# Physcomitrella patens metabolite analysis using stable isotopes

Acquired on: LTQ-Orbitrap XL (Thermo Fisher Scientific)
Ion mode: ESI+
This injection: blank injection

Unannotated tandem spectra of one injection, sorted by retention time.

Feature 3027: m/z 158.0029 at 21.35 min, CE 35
{"peaks": [[117.0414,100],[107.0233,28]]}

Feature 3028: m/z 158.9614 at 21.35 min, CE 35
{"peaks": [[97.0327,100],[115.0937,21],[117.0253,14],[117.9997,11],[128.9841,9],[101.1302,3],[107.0868,3],[141.0346,2],[114.1458,1],[88.8892,1]]}

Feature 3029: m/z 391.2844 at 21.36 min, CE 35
{"peaks": [[149.0655,100],[279.0363,34],[167.0459,25],[260.3068,10],[372.9528,6],[349.7490,2],[260.9884,2],[382.1553,2],[373.9653,1]]}

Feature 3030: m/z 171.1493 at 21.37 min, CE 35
{"peaks": [[153.1622,100],[130.1079,99],[77.0978,32],[143.1503,25],[129.1048,19],[111.1390,18],[101.0343,14],[71.0461,12],[150.1553,9],[113.1000,7],[99.0153,5],[97.0264,5],[148.0992,3],[162.1557,2],[107.0045,2],[81.0507,2],[156.1358,2],[91.0742,1]]}

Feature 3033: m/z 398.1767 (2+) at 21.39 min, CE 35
{"peaks": [[375.2851,100],[369.7983,44],[384.2896,18],[614.2958,8],[389.1288,7],[346.7817,5],[378.0960,4],[219.0445,2],[676.2385,2],[343.1995,2],[182.1760,2],[389.9117,2],[307.5721,2],[165.1541,1],[615.2687,1],[286.2270,1],[510.3063,1],[136.1429,1]]}

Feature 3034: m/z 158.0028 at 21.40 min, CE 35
{"peaks": [[117.0053,100],[107.0536,27],[114.0329,2]]}

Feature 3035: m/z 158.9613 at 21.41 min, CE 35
{"peaks": [[97.0481,100],[114.9552,19],[117.0996,11],[118.1092,9],[129.0855,8],[100.9624,4],[107.0436,3],[131.1256,2],[138.0909,2],[113.1429,1]]}

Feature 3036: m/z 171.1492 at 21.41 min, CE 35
{"peaks": [[153.1527,100],[130.1187,58],[143.1142,31],[101.1008,15],[129.0396,11],[140.9274,10],[115.1237,10],[125.1367,9],[92.9906,8],[159.0861,7],[127.0120,3],[97.0398,3],[113.1241,2],[144.1257,2],[91.0723,2],[111.9751,2],[95.0294,2],[128.0359,1]]}

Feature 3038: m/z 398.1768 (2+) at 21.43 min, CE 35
{"peaks": [[375.4390,100],[369.8937,36],[384.3945,17],[614.2444,6],[389.3251,6],[376.3360,5],[346.8280,5],[378.2875,3],[370.7730,3],[615.2838,2],[219.0879,2],[343.2435,2],[182.1296,2],[307.7995,2],[338.6247,2],[356.0457,2],[361.3691,1],[676.1920,1]]}

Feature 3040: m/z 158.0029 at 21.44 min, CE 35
{"peaks": [[116.9829,100],[107.0493,26],[114.1531,1]]}

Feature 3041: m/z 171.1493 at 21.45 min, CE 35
{"peaks": [[153.1899,100],[130.0488,59],[77.1002,17],[161.8995,16],[135.1574,16],[139.1742,14],[111.1164,13],[125.0880,11],[150.1746,10],[113.1248,10],[129.0013,8],[101.1272,7],[156.0988,5],[115.1175,5],[106.8709,5],[114.0209,3],[97.0489,3],[154.0723,3]]}

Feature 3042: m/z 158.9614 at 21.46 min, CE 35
{"peaks": [[97.0213,100],[115.0609,19],[117.0016,10],[118.0026,10],[129.0484,8],[101.0864,3],[107.1393,3],[114.1538,2],[138.1014,1],[112.9922,1],[131.1073,1]]}

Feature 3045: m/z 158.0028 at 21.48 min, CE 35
{"peaks": [[117.0412,100],[107.0187,25],[114.1031,1]]}

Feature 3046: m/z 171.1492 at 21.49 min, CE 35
{"peaks": [[153.1563,100],[130.1033,78],[129.0507,28],[143.0879,27],[101.0089,22],[111.1334,22],[127.0955,17],[150.0683,13],[113.9691,7],[112.9184,5],[138.8294,5],[148.0723,4],[156.0966,4],[151.1391,4],[112.1309,3]]}

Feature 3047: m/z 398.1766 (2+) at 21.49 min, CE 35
{"peaks": [[375.3033,100],[369.6883,32],[384.2448,12],[370.3042,11],[614.2950,7],[346.8645,4],[389.0016,4],[384.8811,3],[378.2390,3],[182.1632,2],[389.6952,2],[355.9770,2],[510.3770,2],[219.1386,2],[738.0983,2],[710.2119,2],[682.3570,2],[165.2379,1]]}

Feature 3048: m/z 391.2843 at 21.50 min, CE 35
{"peaks": [[149.0674,100],[278.9249,31],[167.0803,21],[373.1208,3],[277.8025,2],[345.0030,2]]}

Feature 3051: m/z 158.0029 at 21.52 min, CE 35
{"peaks": [[116.9894,100],[107.0122,27],[113.9700,1]]}

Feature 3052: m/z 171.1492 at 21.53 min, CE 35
{"peaks": [[130.1603,100],[77.0802,90],[143.1797,75],[125.0713,50],[91.0215,37],[149.8603,27],[93.1316,22],[163.8193,15],[127.1285,14],[69.0078,13],[151.8606,10],[161.0361,9],[147.1086,6],[85.0669,4],[103.1159,4],[107.0055,3],[89.9206,2],[156.0198,2]]}

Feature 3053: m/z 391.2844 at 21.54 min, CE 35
{"peaks": [[149.0453,100],[278.9599,31],[167.0437,22],[260.2969,12],[277.9799,3],[373.2330,3],[259.1352,2],[349.8729,2]]}

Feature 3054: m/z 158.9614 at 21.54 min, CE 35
{"peaks": [[97.0439,100],[115.0287,22],[118.0588,10],[117.0504,8],[129.0029,7],[101.0223,4],[131.0721,1],[138.1031,1],[113.0045,1],[98.9792,1],[141.1535,1]]}

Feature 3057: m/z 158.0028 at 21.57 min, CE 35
{"peaks": [[117.0130,100],[107.0205,27],[114.1104,2]]}

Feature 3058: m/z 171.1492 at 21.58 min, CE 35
{"peaks": [[153.0739,100],[130.1337,65],[143.0770,30],[127.1438,12],[125.1428,12],[113.0240,9],[156.0156,8],[97.0110,6],[117.1060,4],[112.0233,3],[130.9429,2],[90.0137,1],[161.0939,1],[75.0021,1],[125.9695,1],[114.9735,1]]}

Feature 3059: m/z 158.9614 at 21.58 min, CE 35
{"peaks": [[97.0433,100],[115.0966,18],[118.0348,10],[117.0210,9],[128.9750,8],[101.1012,3],[107.1033,3],[138.1628,2]]}

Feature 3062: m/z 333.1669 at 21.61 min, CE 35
{"peaks": [[291.1949,100],[284.1491,53],[292.1464,17],[316.1345,10],[302.0789,9],[285.1843,9],[301.1372,7],[259.2587,4],[317.0918,2],[303.0380,2],[248.1420,2]]}

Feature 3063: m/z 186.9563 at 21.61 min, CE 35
{"peaks": [[145.9623,100],[115.0267,29],[142.9693,24],[125.0230,23],[97.0487,16],[163.9164,10],[129.0939,9],[136.0103,2],[169.1952,1]]}

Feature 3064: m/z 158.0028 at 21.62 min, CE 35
{"peaks": [[117.0026,100],[107.0284,26],[114.0373,1]]}

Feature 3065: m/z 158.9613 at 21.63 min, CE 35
{"peaks": [[97.0507,100],[115.0882,18],[117.0166,13],[117.9763,11],[128.9648,7],[107.1415,3],[101.0321,3],[138.0573,1],[131.1269,1],[141.1530,1],[113.0449,1]]}

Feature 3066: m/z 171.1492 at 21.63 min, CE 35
{"peaks": [[153.1699,100],[130.0765,76],[161.0969,12],[127.1079,9],[147.9813,5],[150.9028,5],[155.9325,5],[112.8738,5],[127.9947,3],[92.1070,3],[99.0450,2],[121.1043,2],[141.1362,1]]}

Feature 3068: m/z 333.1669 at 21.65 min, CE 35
{"peaks": [[291.2107,100],[284.1381,51],[292.2152,14],[316.0809,11],[302.0900,10],[285.1439,8],[301.1571,7],[259.1182,5],[317.2015,2],[248.1916,2],[303.0126,1]]}

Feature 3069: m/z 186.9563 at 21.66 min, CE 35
{"peaks": [[145.9531,100],[114.9962,28],[125.0488,25],[142.9879,22],[97.0382,16],[128.9997,10],[163.9136,7],[169.1553,3],[142.0672,2],[136.0144,1],[159.0695,1]]}
